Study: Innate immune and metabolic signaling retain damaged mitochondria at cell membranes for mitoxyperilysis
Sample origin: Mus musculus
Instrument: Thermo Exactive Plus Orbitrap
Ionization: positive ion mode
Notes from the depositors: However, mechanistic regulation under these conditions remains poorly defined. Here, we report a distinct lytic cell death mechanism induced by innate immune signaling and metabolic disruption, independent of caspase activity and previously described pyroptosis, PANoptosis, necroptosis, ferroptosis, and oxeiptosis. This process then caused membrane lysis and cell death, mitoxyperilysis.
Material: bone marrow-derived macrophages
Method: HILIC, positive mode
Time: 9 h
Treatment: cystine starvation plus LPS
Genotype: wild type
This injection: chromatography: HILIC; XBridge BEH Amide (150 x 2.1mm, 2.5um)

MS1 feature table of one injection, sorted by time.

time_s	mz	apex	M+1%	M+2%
207	82.033	3.0e5	-	-
212	232.155	2.9e5	-	-
212	193.127	2.7e5	-	-
212	156.113	2.6e5	-	-
214	536.164	2.3e6	41	25
214	312.288	1.8e6	-	-
214	593.156	3.0e5	-	-
214	355.068	2.4e5	-	-
216	680.477	2.5e6	42	15
216	763.513	8.1e5	44	-
216	721.503	7.5e5	43	-
216	662.444	3.7e5	-	-
218	123.043	2.6e5	-	-
223	647.456	3.7e5	-	-
225	168.089	5.8e5	-	-
225	154.134	2.6e5	-	-
225	236.114	2.4e5	-	-
227	113.059	1.5e6	-	-
227	352.232	1.0e6	-	-
227	149.023	6.4e5	-	-
227	123.043	4.1e5	-	-
227	227.200	3.6e5	-	-
227	161.096	2.7e5	-	-
227	124.072	2.4e5	-	-
230	338.216	2.6e6	-	-
230	195.101	9.7e5	-	-
230	472.289	7.7e5	-	-
230	263.127	5.7e5	-	-
230	237.184	4.4e5	-	-
230	205.144	2.3e5	-	-
230	211.118	2.1e5	-	-
230	154.117	2.0e5	-	-
230	232.155	2.0e5	-	-
232	368.387	1.2e6	-	-
232	179.106	7.2e5	-	-
232	149.060	3.2e5	-	-
232	235.168	2.3e5	-	-
234	82.048	2.4e6	-	-
234	159.065	1.8e6	-	-
234	250.164	1.0e6	-	-
234	195.138	1.0e6	-	-
234	574.284	8.2e5	-	-
234	340.356	6.7e5	-	-
234	277.164	5.1e5	-	-
234	223.169	3.1e5	-	-
237	284.294	7.4e5	-	-
237	86.071	4.9e5	-	-
237	191.143	4.6e5	-	-
237	267.231	3.2e5	-	-
237	130.097	2.5e5	-	-
237	151.148	2.3e5	-	-
237	154.108	2.3e5	-	-
237	89.071	2.2e5	-	-
237	207.124	2.2e5	-	-
237	139.086	2.1e5	-	-
239	354.372	2.1e6	-	-
239	382.403	1.0e6	-	-
239	280.174	6.5e5	-	-
239	168.089	6.4e5	-	-
239	338.252	4.3e5	-	-
239	125.095	3.9e5	-	-
239	183.138	3.6e5	-	-
241	170.117	2.3e6	-	-
241	114.055	2.2e6	-	-
241	156.138	1.1e6	-	-
241	181.122	4.7e5	-	-
241	203.143	3.0e5	-	-
241	261.145	2.0e5	-	-
243	169.108	8.2e5	-	-
243	253.179	4.9e5	-	-
243	399.215	4.9e5	-	-
243	239.200	3.5e5	-	-
243	239.163	3.1e5	-	-
243	159.117	2.3e5	-	-
243	225.184	2.0e5	-	-
243	235.205	1.8e5	-	-
246	99.092	2.3e6	-	-
246	111.091	2.1e6	-	-
246	163.111	1.9e6	-	-
246	177.113	1.4e6	-	-
246	351.236	1.4e6	-	-
246	167.129	1.3e6	-	-
246	73.076	1.3e6	-	-
246	140.118	1.2e6	-	-
246	158.154	1.2e6	-	-
246	114.102	9.7e5	-	-
246	179.129	9.5e5	-	-
246	180.124	7.8e5	-	-
246	152.118	7.8e5	-	-
246	128.118	7.6e5	-	-
246	145.122	6.2e5	-	-
246	155.129	4.7e5	-	-
246	123.067	4.5e5	-	-
246	125.107	4.4e5	-	-
246	101.107	4.2e5	-	-
246	151.075	4.2e5	-	-
246	113.107	4.1e5	-	-
246	168.113	3.4e5	-	-
246	82.072	2.8e5	-	-
246	124.124	2.6e5	-	-
248	251.127	1.7e6	-	-
248	354.247	1.6e6	-	-
248	369.350	1.5e6	32	-
248	133.065	1.5e6	-	-
248	394.351	9.7e5	-	-
248	113.059	7.2e5	-	-
248	430.222	6.7e5	-	-
248	247.153	6.5e5	-	-
248	337.221	5.6e5	-	-
248	413.194	5.4e5	-	-
248	279.215	4.2e5	-	-
248	195.123	3.6e5	-	-
248	123.115	3.3e5	-	-
248	159.101	2.6e5	-	-
248	151.111	2.2e5	-	-
250	452.393	6.9e5	-	-
250	380.336	5.2e5	-	-
250	172.169	5.1e5	-	-
250	249.184	3.1e5	-	-
250	221.153	2.1e5	-	-
252	438.377	1.4e6	-	-
252	117.091	7.0e5	-	-
255	87.044	2.4e6	-	-
255	424.362	9.9e5	-	-
255	238.164	8.0e5	-	-
255	203.128	3.9e5	-	-
255	169.122	2.7e5	-	-
255	225.148	2.0e5	-	-
257	340.232	6.2e5	-	-
257	323.205	2.8e5	-	-
257	350.137	2.7e5	-	-
259	237.148	1.5e6	-	-
259	265.200	8.4e5	-	-
259	125.095	4.9e5	-	-
259	219.137	4.3e5	-	-
259	123.066	3.6e5	-	-
259	244.130	2.7e5	-	-
259	326.216	2.3e5	-	-
259	139.075	2.1e5	-	-
261	282.190	1.8e6	-	-
261	482.404	1.5e6	-	-
261	163.039	1.3e6	-	-
261	468.388	1.1e6	-	-
261	170.117	1.0e6	-	-
261	127.075	4.1e5	-	-
261	116.070	3.5e5	-	-
261	147.080	3.5e5	-	-
261	103.075	2.8e5	-	-
261	130.061	2.2e5	-	-
261	191.179	2.2e5	-	-
261	358.127	2.2e5	-	-
261	251.163	2.0e5	-	-
264	168.089	5.5e5	-	-
264	367.164	4.5e5	-	-
264	251.069	4.4e5	-	-
264	295.189	3.5e5	-	-
264	630.527	3.5e5	-	-
264	224.148	2.9e5	-	-
264	141.127	2.8e5	-	-
264	397.138	2.3e5	-	-
264	409.174	2.2e5	-	-
264	143.118	2.0e5	-	-
264	73.028	2.0e5	-	-
266	112.112	1.7e6	-	-
266	207.122	7.7e5	-	-
266	207.137	6.0e5	-	-
266	187.096	4.7e5	-	-
266	540.446	3.3e5	-	-
266	269.174	2.5e5	-	-
266	209.153	2.3e5	-	-
266	171.101	1.9e5	-	-
268	84.081	1.3e6	-	-
268	526.430	8.8e5	-	-
268	180.159	5.4e5	-	-
268	179.106	4.0e5	-	-
268	141.091	3.4e5	-	-
270	124.123	4.3e5	-	-
270	251.148	3.9e5	-	-
270	268.174	2.3e5	-	-
273	208.154	1.5e6	-	-
273	310.221	1.2e6	-	-
273	97.065	8.4e5	-	-
273	199.132	7.5e5	-	-
273	173.117	7.0e5	-	-
273	127.111	6.8e5	-	-
273	215.127	5.6e5	-	-
273	512.414	5.2e5	-	-
273	320.205	3.1e5	-	-
273	180.113	3.0e5	-	-
273	269.185	2.5e5	-	-
273	123.093	2.2e5	-	-
273	124.101	2.0e5	-	-
275	124.076	1.9e6	-	-
275	121.101	8.7e5	-	-
275	432.237	7.7e5	-	-
275	123.066	4.9e5	-	-
275	221.152	3.2e5	-	-
275	282.180	2.4e5	-	-
275	161.132	2.4e5	-	-
275	180.089	2.2e5	-	-
